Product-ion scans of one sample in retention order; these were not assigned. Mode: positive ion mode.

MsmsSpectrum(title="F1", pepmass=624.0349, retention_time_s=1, peak_list=[(393.9700, 2), (475.9961, 2), (477.9905, 4), (540.0075, 10), (558.0172, 4), (622.0291, 100), (624.0361, 2)])

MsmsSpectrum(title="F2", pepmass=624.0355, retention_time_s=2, peak_list=[(393.9714, 2), (455.9874, 2), (475.9939, 2), (477.9908, 4), (540.0058, 10), (558.0156, 3), (622.0289, 100)])

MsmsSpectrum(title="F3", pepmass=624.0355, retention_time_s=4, peak_list=[(393.9712, 3), (475.9937, 3), (477.9891, 4), (540.0059, 11), (558.0161, 4), (622.0291, 100), (624.0346, 2)])

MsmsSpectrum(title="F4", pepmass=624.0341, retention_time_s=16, peak_list=[(393.9709, 2), (455.9875, 2), (475.9935, 3), (477.9886, 5), (540.0063, 12), (558.0172, 4), (622.0286, 100), (624.0342, 2)])

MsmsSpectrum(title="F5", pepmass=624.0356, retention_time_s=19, peak_list=[(455.9869, 2), (475.9960, 2), (477.9894, 4), (540.0067, 10), (558.0187, 3), (622.0286, 100), (624.0326, 2)])

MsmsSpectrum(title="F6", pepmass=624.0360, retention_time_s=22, peak_list=[(393.9709, 2), (455.9901, 2), (475.9949, 2), (477.9897, 4), (540.0057, 10), (558.0178, 3), (622.0290, 100), (624.0348, 2)])

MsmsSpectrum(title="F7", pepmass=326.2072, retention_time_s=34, peak_list=[(70.0667, 56), (71.0702, 10), (82.0667, 3), (86.0980, 35), (98.0598, 11), (116.0703, 45), (121.9949, 3), (124.1115, 4), (132.0806, 3), (136.9890, 3), (139.0846, 3), (140.0780, 4), (155.0845, 3), (166.1322, 4), (181.0989, 7), (183.1456, 5), (211.0344, 3), (213.1230, 100), (214.1264, 8), (215.1268, 5), (227.0935, 3), (285.0767, 3)])

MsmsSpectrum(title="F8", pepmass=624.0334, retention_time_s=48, peak_list=[(393.9709, 3), (455.9889, 2), (475.9937, 3), (477.9904, 5), (540.0068, 11), (558.0143, 3), (622.0290, 100), (624.0364, 2)])

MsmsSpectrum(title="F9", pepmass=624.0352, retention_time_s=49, peak_list=[(393.9720, 2), (455.9866, 2), (475.9939, 2), (477.9910, 4), (540.0060, 12), (558.0162, 3), (622.0289, 100), (624.0356, 3)])

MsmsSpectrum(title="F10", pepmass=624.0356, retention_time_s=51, peak_list=[(393.9705, 3), (413.9759, 2), (455.9858, 2), (475.9944, 2), (477.9893, 4), (540.0067, 11), (558.0162, 3), (622.0286, 100), (624.0338, 3)])

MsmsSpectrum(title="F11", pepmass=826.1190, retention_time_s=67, peak_list=[(188.0705, 35), (189.0751, 4), (205.0960, 24), (540.0048, 3), (622.0284, 100), (623.0317, 14), (624.0319, 3)])

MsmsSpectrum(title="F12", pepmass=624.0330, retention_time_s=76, peak_list=[(393.9694, 3), (415.9732, 2), (455.9886, 2), (475.9934, 2), (477.9899, 4), (540.0065, 11), (558.0175, 4), (622.0286, 100), (624.0326, 2)])

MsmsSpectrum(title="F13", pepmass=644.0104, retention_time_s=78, peak_list=[(135.0278, 7), (147.0738, 7), (281.0742, 6), (294.1427, 6), (305.0893, 7), (310.9494, 6), (347.1213, 7), (348.1785, 6), (352.0550, 6), (356.9878, 6), (384.1206, 6), (404.1014, 6), (407.1450, 6), (438.1466, 6), (472.1202, 7), (533.9232, 7), (537.5151, 7), (559.1318, 8), (589.2524, 6), (602.0164, 7), (642.2499, 11), (644.0110, 100)])

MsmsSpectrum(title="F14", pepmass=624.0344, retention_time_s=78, peak_list=[(393.9700, 3), (455.9862, 2), (475.9936, 2), (477.9892, 4), (540.0063, 11), (558.0156, 4), (622.0285, 100)])

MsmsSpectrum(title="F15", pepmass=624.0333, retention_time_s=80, peak_list=[(393.9700, 2), (455.9902, 2), (475.9968, 3), (477.9893, 5), (540.0066, 10), (558.0180, 3), (622.0291, 100), (624.0345, 2)])

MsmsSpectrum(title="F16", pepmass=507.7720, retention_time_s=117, peak_list=[(70.0676, 10), (213.1237, 14), (217.1184, 48), (218.1218, 5), (266.1255, 10), (314.1707, 100), (315.1745, 16), (328.1885, 5), (328.6849, 6), (342.1857, 9), (351.1921, 11), (363.1779, 8), (391.2039, 6), (399.7202, 7), (400.2150, 6), (473.2242, 6), (474.2127, 12), (476.2643, 14), (477.2632, 5), (491.2418, 8), (498.7689, 11), (507.7708, 7)])

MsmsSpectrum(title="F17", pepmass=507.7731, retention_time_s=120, peak_list=[(70.0666, 6), (217.1180, 40), (218.1214, 4), (266.1249, 10), (296.1609, 6), (314.1711, 100), (315.1738, 14), (328.1882, 6), (328.6824, 6), (337.1931, 6), (342.1854, 6), (351.1907, 8), (363.1776, 6), (399.7171, 8), (473.2253, 4), (474.2102, 11), (475.2140, 4), (476.2608, 10), (491.2360, 6), (498.7679, 7), (499.2680, 4), (507.7736, 6)])

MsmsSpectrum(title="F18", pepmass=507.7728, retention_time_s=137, peak_list=[(195.1130, 5), (213.1237, 6), (217.1182, 49), (229.1548, 7), (266.1253, 9), (296.1609, 8), (314.1707, 100), (315.1747, 20), (328.1881, 6), (328.6836, 6), (337.1932, 9), (342.1861, 8), (351.1914, 11), (363.1768, 8), (391.2076, 5), (399.7190, 6), (400.2191, 6), (474.2123, 16), (476.2616, 15), (491.2360, 8), (498.7683, 9), (507.7713, 4)])

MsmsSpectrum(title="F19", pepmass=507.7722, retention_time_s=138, peak_list=[(70.0667, 5), (213.1245, 5), (217.1184, 41), (266.1234, 12), (296.1608, 6), (314.1708, 100), (315.1733, 14), (328.1866, 5), (328.6855, 7), (337.1943, 8), (342.1857, 6), (342.6855, 5), (351.1912, 9), (363.1764, 9), (391.2058, 5), (399.7167, 9), (400.2201, 5), (473.2263, 5), (474.2099, 13), (476.2621, 13), (491.2380, 6), (498.7688, 6)])

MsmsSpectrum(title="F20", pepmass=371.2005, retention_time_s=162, peak_list=[(70.0665, 27), (116.0707, 5), (120.0814, 36), (132.1013, 6), (133.0629, 6), (155.0815, 39), (183.1501, 21), (188.1440, 10), (213.0864, 22), (217.1342, 22), (229.1538, 100), (230.1133, 41), (231.1169, 5), (240.1703, 6), (245.1287, 11), (252.1351, 12), (263.1404, 5), (284.1403, 7), (285.1963, 5), (302.1467, 5), (337.2237, 22), (365.2209, 11)])

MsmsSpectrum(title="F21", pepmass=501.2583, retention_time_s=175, peak_list=[(70.0661, 5), (116.0729, 3), (133.0596, 7), (155.0838, 7), (183.1499, 9), (213.0860, 12), (214.0888, 3), (229.1555, 10), (230.1131, 100), (231.1171, 13), (233.1271, 4), (245.1284, 4), (252.1359, 3), (261.1245, 10), (269.1595, 5), (290.1519, 3), (301.1900, 6), (337.2222, 13), (365.2157, 8), (408.1911, 3), (476.2574, 4), (485.2970, 3)])

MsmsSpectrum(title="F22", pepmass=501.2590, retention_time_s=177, peak_list=[(70.0670, 8), (120.0793, 2), (133.0616, 6), (155.0825, 4), (183.1487, 7), (213.0869, 15), (217.1375, 2), (229.1540, 3), (230.1134, 100), (231.1161, 9), (232.1182, 2), (233.1307, 2), (245.1230, 2), (252.1324, 3), (261.1246, 6), (337.2225, 10), (365.2198, 9), (366.2246, 2), (408.1949, 2), (476.2547, 2), (484.2920, 3)])

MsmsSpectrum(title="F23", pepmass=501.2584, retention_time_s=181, peak_list=[(70.0663, 9), (116.0718, 3), (120.0805, 3), (133.0608, 6), (155.0811, 6), (183.1489, 6), (213.0863, 14), (229.0999, 3), (229.1537, 5), (230.1130, 100), (231.1157, 13), (233.1288, 6), (245.1299, 3), (252.1356, 3), (261.1241, 5), (269.1624, 3), (337.2230, 10), (338.2252, 3), (365.2176, 8), (399.2053, 3), (408.1935, 4), (476.2543, 3)])

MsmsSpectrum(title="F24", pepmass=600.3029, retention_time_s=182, peak_list=[(132.0812, 42), (138.0678, 5), (164.0850, 6), (166.0606, 11), (183.1502, 11), (201.1383, 100), (202.1426, 7), (211.1426, 10), (229.1334, 51), (230.1382, 7), (233.1297, 6), (239.1048, 6), (257.1280, 41), (258.1331, 11), (259.1288, 5), (261.1350, 6), (277.1674, 9), (279.1446, 9), (356.1830, 17), (503.2501, 6), (568.2385, 6), (600.3036, 8)])

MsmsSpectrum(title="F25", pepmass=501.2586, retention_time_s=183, peak_list=[(70.0671, 6), (133.0609, 5), (136.0768, 2), (155.0816, 6), (183.1492, 4), (213.0869, 12), (229.1549, 8), (230.1133, 100), (231.1172, 8), (233.1273, 3), (245.1285, 2), (252.1338, 4), (261.1223, 4), (269.1616, 2), (337.2235, 15), (338.2260, 3), (365.2188, 7), (366.2234, 3), (399.2034, 3), (408.1924, 3), (476.2556, 3), (484.2918, 3)])

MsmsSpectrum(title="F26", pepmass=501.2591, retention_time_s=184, peak_list=[(70.0665, 7), (120.0812, 2), (133.0613, 4), (155.0820, 4), (183.1490, 5), (213.0865, 11), (230.1132, 100), (231.1163, 9), (233.1279, 3), (245.1279, 2), (252.1355, 2), (261.1234, 4), (337.2236, 11), (365.2181, 8), (366.2219, 2), (408.1924, 3)])

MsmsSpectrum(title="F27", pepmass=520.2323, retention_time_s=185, peak_list=[(136.0751, 8), (197.1261, 5), (391.6812, 7), (392.1816, 9), (394.1949, 8), (422.2007, 5), (430.1900, 10), (430.6881, 4), (438.7024, 6), (454.2079, 8), (462.7199, 5), (463.2122, 19), (463.7141, 6), (475.7275, 54), (476.2301, 37), (476.7283, 16), (511.7200, 84), (512.2209, 51), (512.7225, 15), (513.2314, 7), (513.7366, 6), (520.2321, 100)])

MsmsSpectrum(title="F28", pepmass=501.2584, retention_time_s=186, peak_list=[(70.0664, 8), (120.0807, 3), (133.0608, 5), (155.0822, 5), (183.1490, 4), (213.0868, 14), (230.1131, 100), (231.1162, 9), (233.1272, 3), (245.1281, 2), (252.1350, 4), (261.1228, 3), (301.1908, 2), (337.2239, 10), (338.2274, 2), (365.2179, 9), (399.2046, 2), (408.1926, 3), (476.2551, 2)])

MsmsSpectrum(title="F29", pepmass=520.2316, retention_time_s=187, peak_list=[(136.0762, 11), (229.1538, 5), (391.6818, 14), (392.1820, 8), (394.1938, 10), (430.1919, 7), (438.7013, 7), (454.2063, 8), (454.7038, 5), (462.7137, 6), (463.2138, 10), (463.7114, 9), (468.7279, 5), (475.7260, 48), (476.2288, 23), (476.7324, 13), (511.7205, 100), (512.2216, 53), (512.7242, 11), (513.2294, 8), (513.7325, 6), (520.2324, 99)])

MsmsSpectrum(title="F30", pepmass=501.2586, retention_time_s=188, peak_list=[(70.0667, 8), (133.0614, 6), (155.0817, 4), (183.1491, 6), (213.0866, 14), (230.1130, 100), (231.1157, 10), (233.1280, 3), (245.1286, 2), (252.1350, 4), (261.1222, 3), (269.1598, 2), (337.2243, 12), (338.2265, 2), (365.2191, 7), (366.2214, 3), (399.2025, 2), (408.1917, 4), (476.2549, 2)])

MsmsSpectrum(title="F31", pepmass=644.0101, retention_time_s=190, peak_list=[(70.0671, 18), (155.0820, 20), (178.1374, 11), (197.1261, 10), (201.1373, 22), (203.1480, 11), (211.1433, 19), (217.1339, 12), (225.1262, 14), (229.1538, 100), (230.1122, 10), (230.1599, 13), (245.1135, 12), (257.1257, 27), (258.1329, 24), (270.1075, 25), (292.2317, 11), (389.1790, 15), (393.2177, 10), (434.1618, 10), (530.5662, 11), (640.3568, 21)])

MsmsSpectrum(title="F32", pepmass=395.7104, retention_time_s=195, peak_list=[(70.0666, 68), (120.0811, 47), (127.0870, 17), (136.0762, 100), (155.0822, 54), (183.1489, 8), (217.1328, 71), (218.1357, 15), (229.1545, 99), (230.1576, 13), (233.1276, 50), (234.1305, 8), (239.1276, 8), (245.1278, 73), (261.1233, 70), (262.1283, 9), (286.1749, 14), (290.1498, 16), (302.1485, 24), (318.1453, 32), (383.2292, 14), (387.2058, 8)])

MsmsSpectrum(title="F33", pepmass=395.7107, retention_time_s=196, peak_list=[(70.0668, 69), (120.0809, 51), (127.0865, 12), (136.0754, 100), (137.0797, 10), (155.0815, 57), (156.0841, 8), (217.1333, 66), (218.1348, 13), (229.1547, 100), (230.1573, 10), (233.1278, 51), (239.1285, 9), (245.1286, 76), (246.1328, 11), (261.1233, 71), (262.1272, 15), (290.1501, 24), (302.1515, 27), (318.1452, 23), (371.2083, 9), (390.1800, 12)])

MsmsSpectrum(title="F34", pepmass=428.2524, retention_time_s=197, peak_list=[(70.0668, 57), (72.0829, 15), (169.1339, 20), (171.1127, 15), (197.1279, 30), (199.1078, 29), (199.1442, 9), (263.1400, 100), (264.1409, 25), (280.1669, 10), (296.1955, 38), (297.1921, 8), (298.1756, 77), (299.1776, 20), (360.1923, 41), (361.1983, 15), (367.2783, 8), (369.2507, 12), (379.2330, 16), (395.2653, 17), (397.2451, 90), (398.2481, 30)])

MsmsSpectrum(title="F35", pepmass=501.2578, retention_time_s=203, peak_list=[(71.0701, 11), (116.0711, 23), (120.0824, 24), (155.0832, 12), (213.0932, 13), (229.1570, 16), (230.1145, 100), (231.1148, 14), (244.1348, 11), (263.1357, 9), (309.1422, 7), (337.2286, 28), (340.1854, 8), (355.1990, 7), (355.9382, 7), (365.2166, 19), (374.2174, 7), (387.1703, 7), (399.2008, 12), (412.2153, 7), (435.7640, 7), (436.1498, 8)])

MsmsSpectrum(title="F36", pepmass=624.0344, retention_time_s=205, peak_list=[(393.9722, 3), (475.9925, 2), (477.9893, 4), (540.0064, 12), (558.0179, 4), (622.0292, 100), (624.0344, 3)])

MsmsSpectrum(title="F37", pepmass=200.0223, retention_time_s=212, peak_list=[(70.0667, 10), (72.9382, 10), (74.9544, 5), (84.9611, 4), (88.9837, 4), (98.9765, 100), (99.9800, 5), (101.9494, 6), (102.9677, 4), (116.9844, 15), (118.0421, 5), (118.0661, 5), (120.9520, 5), (132.9617, 7), (138.9510, 5), (142.9547, 11), (152.0499, 8), (156.0407, 5), (167.0671, 6), (169.0745, 36), (179.0598, 8), (197.0692, 13)])

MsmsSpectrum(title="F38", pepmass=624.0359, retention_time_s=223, peak_list=[(393.9720, 3), (455.9888, 3), (475.9933, 3), (477.9914, 5), (540.0073, 11), (541.0117, 2), (558.0189, 3), (622.0292, 100)])

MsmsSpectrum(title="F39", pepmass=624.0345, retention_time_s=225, peak_list=[(393.9707, 2), (455.9867, 2), (475.9944, 3), (477.9907, 5), (540.0070, 11), (558.0165, 4), (622.0291, 100), (624.0343, 2)])

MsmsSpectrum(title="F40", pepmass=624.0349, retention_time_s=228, peak_list=[(393.9696, 2), (455.9892, 2), (475.9960, 2), (477.9893, 4), (540.0065, 10), (558.0177, 4), (622.0292, 100), (624.0323, 2)])

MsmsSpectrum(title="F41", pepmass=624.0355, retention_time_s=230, peak_list=[(393.9709, 2), (455.9885, 2), (475.9943, 3), (477.9892, 4), (540.0061, 12), (558.0178, 4), (622.0287, 100), (624.0350, 3)])

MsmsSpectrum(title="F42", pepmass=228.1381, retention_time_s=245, peak_list=[(84.9597, 10), (98.9776, 19), (102.9980, 6), (130.0647, 5), (154.0634, 6), (158.0704, 5), (159.0681, 66), (160.0730, 13), (168.0789, 14), (170.0623, 6), (171.0535, 7), (172.0776, 17), (173.0791, 5), (179.0604, 38), (181.1011, 7), (183.0670, 15), (184.0753, 100), (185.0813, 48), (186.0910, 24), (198.0908, 9), (199.0966, 8), (228.1396, 21)])

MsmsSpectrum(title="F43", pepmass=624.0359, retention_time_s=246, peak_list=[(393.9698, 3), (475.9944, 3), (477.9893, 4), (540.0071, 11), (558.0166, 3), (622.0290, 100), (624.0355, 3)])

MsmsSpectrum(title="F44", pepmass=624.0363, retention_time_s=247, peak_list=[(393.9710, 3), (413.9777, 2), (475.9958, 2), (477.9911, 5), (540.0055, 12), (558.0186, 3), (622.0287, 100), (624.0344, 3)])

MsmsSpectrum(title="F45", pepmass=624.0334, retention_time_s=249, peak_list=[(331.9555, 2), (393.9720, 2), (413.9787, 3), (455.9890, 2), (475.9942, 2), (477.9915, 4), (540.0065, 12), (558.0177, 4), (622.0289, 100), (624.0336, 3)])

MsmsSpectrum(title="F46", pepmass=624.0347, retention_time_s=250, peak_list=[(393.9708, 3), (455.9880, 2), (475.9934, 3), (477.9896, 3), (540.0073, 11), (558.0177, 4), (622.0292, 100), (624.0345, 2)])

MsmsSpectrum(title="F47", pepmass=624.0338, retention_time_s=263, peak_list=[(393.9718, 2), (455.9885, 3), (475.9930, 2), (477.9895, 4), (540.0058, 10), (558.0174, 3), (622.0289, 100), (624.0350, 2)])

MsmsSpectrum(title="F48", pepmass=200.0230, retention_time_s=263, peak_list=[(72.9360, 7), (84.0003, 6), (84.9583, 9), (94.0663, 6), (98.9763, 100), (100.9820, 5), (120.9569, 7), (122.9480, 9), (125.1185, 6), (132.0823, 6), (132.9592, 9), (139.1088, 6), (140.9598, 14), (142.0559, 6), (143.0763, 8), (145.0078, 6), (147.0662, 6), (150.9529, 10), (169.0770, 11), (171.0813, 6), (179.0615, 19), (197.0669, 8)])

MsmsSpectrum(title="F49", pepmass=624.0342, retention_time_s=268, peak_list=[(393.9729, 4), (413.9777, 2), (455.9875, 2), (475.9931, 2), (477.9874, 6), (540.0060, 13), (558.0168, 3), (622.0294, 100), (624.0356, 3)])

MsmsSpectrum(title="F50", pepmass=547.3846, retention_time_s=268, peak_list=[(151.0101, 7), (166.0611, 8), (181.1165, 8), (190.9570, 8), (223.1509, 7), (229.1500, 14), (235.1443, 8), (251.1486, 13), (261.0338, 9), (261.1180, 10), (275.0831, 7), (298.9579, 7), (315.0355, 7), (347.2036, 7), (352.1962, 7), (373.9427, 7), (389.1833, 9), (399.2639, 8), (406.3109, 12), (494.0063, 10), (529.3771, 9), (547.3878, 100)])

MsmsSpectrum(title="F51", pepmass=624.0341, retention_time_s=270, peak_list=[(393.9703, 2), (455.9878, 2), (475.9927, 2), (477.9904, 4), (540.0048, 11), (558.0173, 4), (622.0284, 100), (624.0322, 3)])

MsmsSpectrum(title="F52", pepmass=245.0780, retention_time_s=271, peak_list=[(81.0711, 6), (98.0008, 5), (98.9763, 20), (101.9492, 8), (102.9679, 20), (130.0671, 10), (140.9986, 7), (143.9991, 4), (144.0508, 7), (145.0508, 7), (154.0661, 6), (159.0685, 100), (160.0694, 15), (170.0611, 5), (172.0757, 40), (173.0844, 8), (183.0675, 11), (184.0750, 28), (198.0919, 17), (199.0976, 8), (200.1056, 7), (242.1566, 20)])

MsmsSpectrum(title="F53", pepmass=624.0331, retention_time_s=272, peak_list=[(393.9719, 2), (455.9905, 2), (475.9953, 3), (477.9909, 5), (540.0057, 11), (558.0167, 3), (622.0282, 100), (624.0327, 2)])

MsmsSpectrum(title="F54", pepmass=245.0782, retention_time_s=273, peak_list=[(82.9977, 5), (83.9785, 6), (84.9618, 9), (98.9748, 10), (100.9915, 6), (102.9690, 8), (128.0506, 10), (138.9769, 7), (143.0170, 12), (145.0085, 10), (154.0744, 5), (159.0677, 100), (160.0731, 17), (162.0565, 5), (174.1297, 5), (183.0307, 5), (183.0645, 6), (184.0762, 24), (186.0923, 8), (198.0906, 20), (199.0961, 9), (242.1534, 8)])

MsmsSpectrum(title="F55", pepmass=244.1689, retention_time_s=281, peak_list=[(130.0655, 5), (158.0603, 4), (159.0679, 100), (160.0723, 12), (168.0803, 5), (172.0752, 34), (173.0817, 6), (184.0755, 33), (185.0818, 10), (186.0902, 4), (242.1538, 8), (244.1691, 70)])

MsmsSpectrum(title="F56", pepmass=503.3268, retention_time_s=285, peak_list=[(155.0434, 3), (157.0688, 3), (177.1090, 3), (180.0734, 3), (191.0068, 3), (195.0093, 3), (205.0870, 3), (226.0624, 3), (232.8419, 3), (241.1745, 3), (242.1571, 4), (244.1690, 100), (245.1734, 13), (260.1657, 65), (261.1204, 3), (261.1670, 10), (266.1502, 4), (314.1699, 3), (314.8580, 4), (342.2457, 3), (351.1307, 3), (384.9179, 3)])

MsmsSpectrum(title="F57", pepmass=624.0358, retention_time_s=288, peak_list=[(393.9719, 3), (475.9951, 3), (477.9897, 4), (540.0065, 11), (558.0179, 4), (622.0288, 100), (624.0344, 3)])

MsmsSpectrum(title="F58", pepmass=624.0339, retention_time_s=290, peak_list=[(393.9718, 3), (455.9881, 2), (475.9930, 3), (477.9894, 4), (540.0056, 10), (558.0170, 5), (622.0291, 100), (624.0333, 3)])

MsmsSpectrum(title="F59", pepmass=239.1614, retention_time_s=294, peak_list=[(58.9644, 3), (65.0401, 3), (98.9764, 46), (99.9815, 3), (101.9493, 3), (105.0727, 4), (130.0640, 11), (139.0048, 2), (145.0539, 6), (148.0799, 3), (158.0601, 6), (158.8837, 2), (159.0681, 100), (160.0747, 5), (168.0777, 3), (172.0764, 26), (173.0864, 4), (174.8994, 3), (184.0747, 11), (185.0815, 8), (186.0903, 4), (201.0891, 3)])

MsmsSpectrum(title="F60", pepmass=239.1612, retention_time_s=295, peak_list=[(83.0865, 3), (90.9111, 3), (98.9760, 71), (104.0438, 3), (130.0651, 13), (131.0477, 3), (140.9606, 5), (140.9998, 4), (143.0728, 3), (146.0580, 3), (154.0630, 3), (156.9759, 4), (158.0603, 7), (159.0684, 100), (160.0785, 10), (161.1317, 3), (168.0821, 3), (172.0746, 48), (173.0848, 5), (174.0073, 3), (184.0753, 17), (185.0829, 5)])

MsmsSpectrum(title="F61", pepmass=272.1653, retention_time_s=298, peak_list=[(98.9860, 3), (99.9871, 6), (121.1011, 3), (141.0559, 3), (144.0471, 5), (152.9460, 6), (161.0960, 4), (162.0570, 7), (168.0673, 3), (168.9742, 4), (184.0745, 4), (193.9735, 9), (198.0932, 4), (199.1011, 4), (200.0727, 4), (212.1077, 8), (234.9536, 3), (254.1488, 3), (254.2451, 4), (256.2626, 4), (257.9704, 4), (272.1649, 100)])

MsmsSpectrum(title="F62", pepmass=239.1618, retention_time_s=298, peak_list=[(92.0629, 4), (98.9759, 75), (100.9725, 6), (104.9936, 3), (116.9860, 6), (120.0445, 4), (124.9652, 4), (130.0659, 14), (136.9887, 3), (140.9616, 4), (142.9580, 4), (146.0791, 3), (152.9507, 4), (158.0630, 3), (158.9927, 4), (159.0681, 100), (168.0829, 8), (172.0750, 28), (179.0019, 4), (184.0754, 16), (186.0898, 5), (193.0731, 4)])

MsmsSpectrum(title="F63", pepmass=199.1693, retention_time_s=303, peak_list=[(55.9374, 7), (68.0514, 9), (70.0661, 12), (76.9312, 7), (95.0490, 10), (98.9754, 100), (100.9427, 7), (113.9642, 7), (114.9496, 7), (115.9799, 11), (116.9876, 11), (120.9520, 11), (122.9484, 10), (127.0082, 7), (132.9598, 10), (138.9507, 7), (140.0517, 7), (155.0961, 8), (159.0264, 7), (168.0717, 8), (169.0756, 46), (197.0727, 12)])

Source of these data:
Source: Pseudomonas aeruginosa
Instrument: maXis
Method: Bruker maXis LC-MS/MS
Strain: PA14
Study: MIMB Feature Based Molecular Networking for Metabolite Annotation Sample Data
MassIVE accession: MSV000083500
